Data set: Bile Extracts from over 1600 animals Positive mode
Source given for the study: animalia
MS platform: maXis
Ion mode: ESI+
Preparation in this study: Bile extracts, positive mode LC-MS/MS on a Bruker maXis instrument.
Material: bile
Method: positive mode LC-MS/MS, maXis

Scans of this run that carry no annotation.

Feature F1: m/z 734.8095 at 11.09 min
(158.965 0.26) / (190.045 0.04) / (226.913 0.13) / (226.949 1.00) / (227.960 0.09) / (256.957 0.07) / (269.016 0.05) / (270.975 0.15) / (294.926 0.05) / (299.127 0.05) / (324.899 0.06) / (362.928 0.05) / (395.892 0.05) / (399.936 0.05)

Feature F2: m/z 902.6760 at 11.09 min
(158.966 0.25) / (226.954 1.00) / (227.955 0.06) / (294.934 0.25) / (362.918 0.27) / (430.854 0.11) / (430.917 0.29) / (498.907 0.10) / (566.881 0.07) / (833.598 0.12) / (834.506 0.07) / (834.679 0.41) / (835.684 0.39) / (836.693 0.19)

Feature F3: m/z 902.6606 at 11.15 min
(134.030 0.04) / (158.967 0.14) / (200.925 0.06) / (226.951 1.00) / (294.933 0.12) / (362.924 0.12) / (430.907 0.22) / (498.875 0.05) / (833.617 0.04) / (834.512 0.05) / (834.566 0.07) / (834.684 0.47) / (835.683 0.27) / (836.675 0.06)

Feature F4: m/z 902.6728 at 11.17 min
(158.964 0.13) / (200.952 0.05) / (226.953 1.00) / (270.966 0.06) / (294.930 0.11) / (362.923 0.13) / (430.846 0.04) / (430.908 0.19) / (498.887 0.10) / (834.481 0.04) / (834.691 0.38) / (835.538 0.04) / (835.674 0.18) / (836.662 0.06)

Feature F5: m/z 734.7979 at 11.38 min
(135.010 0.05) / (158.022 0.05) / (158.927 0.08) / (158.967 0.45) / (176.071 0.06) / (178.906 0.04) / (226.951 1.00) / (227.951 0.05) / (294.922 0.07) / (294.950 0.09) / (349.008 0.05) / (362.881 0.07) / (362.926 0.07) / (430.919 0.06)

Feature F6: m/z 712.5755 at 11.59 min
(135.009 0.08) / (158.966 0.18) / (176.067 0.07) / (200.960 0.12) / (226.945 0.09) / (272.953 0.08) / (329.260 0.05) / (373.212 0.06) / (644.594 1.00) / (645.503 0.07) / (645.594 0.61) / (646.527 0.08) / (646.618 0.15) / (647.555 0.07)

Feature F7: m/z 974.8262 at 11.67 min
(158.953 0.08) / (158.969 0.12) / (226.897 0.07) / (226.951 1.00) / (270.938 0.04) / (294.937 0.23) / (329.232 0.05) / (362.927 0.59) / (430.847 0.13) / (430.910 0.49) / (431.918 0.04) / (498.887 0.12) / (566.883 0.09) / (836.702 0.05)

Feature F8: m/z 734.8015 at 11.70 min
(135.002 0.09) / (158.968 0.26) / (174.964 0.05) / (226.869 0.07) / (226.899 0.05) / (226.951 1.00) / (227.960 0.08) / (282.886 0.05) / (294.939 0.11) / (295.929 0.05) / (359.192 0.05) / (362.924 0.13) / (430.925 0.06) / (670.608 0.07)

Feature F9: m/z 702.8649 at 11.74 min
(158.966 0.31) / (226.897 0.05) / (226.952 1.00) / (227.955 0.03) / (294.941 0.11) / (362.898 0.02) / (362.931 0.05) / (430.924 0.03)

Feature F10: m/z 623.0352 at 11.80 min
(148.004 0.18) / (158.969 0.37) / (200.958 0.37) / (216.920 0.24) / (217.075 0.21) / (226.950 1.00) / (264.265 0.36) / (265.267 0.17) / (280.997 0.20) / (421.224 0.16) / (477.978 0.29) / (540.003 0.83) / (541.024 0.33) / (623.036 0.62)

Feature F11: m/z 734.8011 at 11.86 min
(107.096 0.06) / (107.959 0.06) / (108.971 0.05) / (158.968 0.12) / (189.023 0.05) / (200.947 0.10) / (226.879 0.09) / (226.950 1.00) / (227.959 0.14) / (244.981 0.06) / (294.937 0.13) / (324.960 0.05) / (362.926 0.07) / (460.931 0.06)

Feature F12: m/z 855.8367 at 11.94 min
(120.994 0.08) / (135.004 0.06) / (158.968 0.11) / (176.069 0.09) / (200.957 0.07) / (226.952 1.00) / (243.941 0.24) / (270.987 0.06) / (294.939 0.12) / (311.928 0.08) / (362.880 0.06) / (362.926 0.08) / (379.917 0.06) / (447.917 0.07)

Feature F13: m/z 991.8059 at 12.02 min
(158.965 0.07) / (226.952 1.00) / (243.937 0.12) / (270.978 0.07) / (294.947 0.16) / (311.939 0.08) / (312.042 0.14) / (313.929 0.06) / (362.926 0.34) / (378.991 0.08) / (379.920 0.09) / (430.905 0.11) / (447.908 0.12) / (855.759 0.07)

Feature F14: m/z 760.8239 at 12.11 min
(135.006 0.08) / (158.965 0.25) / (200.954 0.30) / (216.923 0.58) / (218.911 0.14) / (226.950 1.00) / (227.949 0.08) / (285.928 0.07) / (352.900 0.23) / (362.921 0.10) / (420.850 0.11) / (420.891 0.08) / (689.637 0.07) / (690.653 0.13)

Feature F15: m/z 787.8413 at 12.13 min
(158.966 0.43) / (175.950 0.12) / (184.078 0.12) / (200.951 0.11) / (216.925 0.13) / (226.952 1.00) / (243.941 0.40) / (244.936 0.11) / (294.941 0.21) / (311.929 0.10) / (362.935 0.19) / (379.923 0.16) / (430.906 0.08) / (447.902 0.12)

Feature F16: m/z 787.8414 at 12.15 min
(147.999 0.08) / (158.965 0.27) / (184.079 0.16) / (200.950 0.11) / (226.950 1.00) / (227.953 0.14) / (243.945 0.36) / (244.969 0.08) / (294.937 0.13) / (311.923 0.12) / (362.921 0.18) / (379.897 0.10) / (447.877 0.08) / (649.527 0.08)

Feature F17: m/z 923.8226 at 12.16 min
(158.965 0.23) / (164.926 0.10) / (200.957 0.06) / (226.951 1.00) / (243.935 0.15) / (294.936 0.10) / (311.905 0.06) / (362.920 0.19) / (378.832 0.05) / (378.914 0.09) / (379.908 0.09) / (430.915 0.15) / (446.906 0.06) / (447.908 0.15)

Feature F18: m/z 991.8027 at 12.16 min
(158.970 0.39) / (200.952 0.17) / (218.914 0.14) / (226.950 1.00) / (227.945 0.13) / (243.945 0.30) / (294.954 0.14) / (311.928 0.18) / (336.928 0.13) / (362.914 0.14) / (379.914 0.20) / (447.903 0.29) / (515.879 0.14) / (582.878 0.12)

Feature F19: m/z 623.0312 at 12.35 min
(331.946 0.14) / (351.955 0.15) / (393.971 0.24) / (413.970 0.10) / (415.962 0.12) / (455.991 0.21) / (457.972 0.11) / (475.991 0.22) / (477.985 0.38) / (540.004 0.96) / (540.974 0.10) / (541.010 0.09) / (558.013 0.32) / (623.035 1.00)

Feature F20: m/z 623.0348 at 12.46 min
(289.939 0.07) / (291.943 0.07) / (331.953 0.12) / (351.958 0.07) / (393.966 0.17) / (413.977 0.13) / (415.974 0.13) / (455.989 0.18) / (475.991 0.22) / (477.990 0.38) / (540.009 1.00) / (541.017 0.11) / (558.016 0.30) / (623.032 0.80)

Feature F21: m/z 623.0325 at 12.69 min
(289.945 0.09) / (331.954 0.12) / (351.959 0.11) / (393.969 0.26) / (413.976 0.15) / (415.970 0.18) / (455.985 0.22) / (475.993 0.24) / (477.990 0.41) / (478.984 0.06) / (540.006 1.00) / (541.008 0.11) / (558.019 0.38) / (623.032 0.93)

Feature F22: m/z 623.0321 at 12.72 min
(289.944 0.07) / (331.952 0.13) / (351.958 0.10) / (393.968 0.25) / (413.973 0.17) / (415.972 0.14) / (455.987 0.18) / (457.986 0.09) / (475.995 0.31) / (477.989 0.42) / (540.006 1.00) / (541.009 0.12) / (558.018 0.37) / (623.033 0.95)

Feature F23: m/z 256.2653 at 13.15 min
(100.079 0.05) / (184.978 0.10) / (225.883 0.06) / (256.264 1.00)

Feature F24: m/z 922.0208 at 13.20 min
(203.835 0.07) / (298.083 0.07) / (301.141 0.07) / (362.170 0.06) / (677.977 0.06) / (747.002 0.06) / (922.011 1.00)

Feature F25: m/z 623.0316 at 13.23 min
(289.943 0.06) / (331.954 0.12) / (351.959 0.08) / (393.969 0.24) / (413.976 0.14) / (415.972 0.15) / (455.986 0.22) / (457.985 0.07) / (475.994 0.23) / (477.989 0.40) / (540.005 0.98) / (541.009 0.09) / (558.018 0.30) / (623.032 1.00)

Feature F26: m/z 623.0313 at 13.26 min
(289.942 0.09) / (331.953 0.11) / (351.959 0.10) / (393.970 0.25) / (413.978 0.16) / (415.971 0.13) / (455.988 0.22) / (457.982 0.06) / (475.994 0.25) / (477.990 0.41) / (540.006 1.00) / (541.009 0.12) / (558.018 0.35) / (623.031 0.94)

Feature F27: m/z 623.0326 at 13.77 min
(289.944 0.08) / (331.954 0.11) / (351.960 0.10) / (393.967 0.24) / (413.977 0.15) / (415.972 0.13) / (455.986 0.20) / (457.985 0.07) / (475.994 0.26) / (477.988 0.38) / (540.005 1.00) / (541.004 0.12) / (558.015 0.34) / (623.030 0.93)

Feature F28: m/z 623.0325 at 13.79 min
(289.946 0.08) / (331.954 0.15) / (351.959 0.10) / (393.970 0.26) / (413.975 0.16) / (415.974 0.14) / (455.986 0.21) / (457.983 0.08) / (475.995 0.23) / (477.990 0.36) / (540.006 1.00) / (541.012 0.10) / (558.017 0.34) / (623.033 0.86)
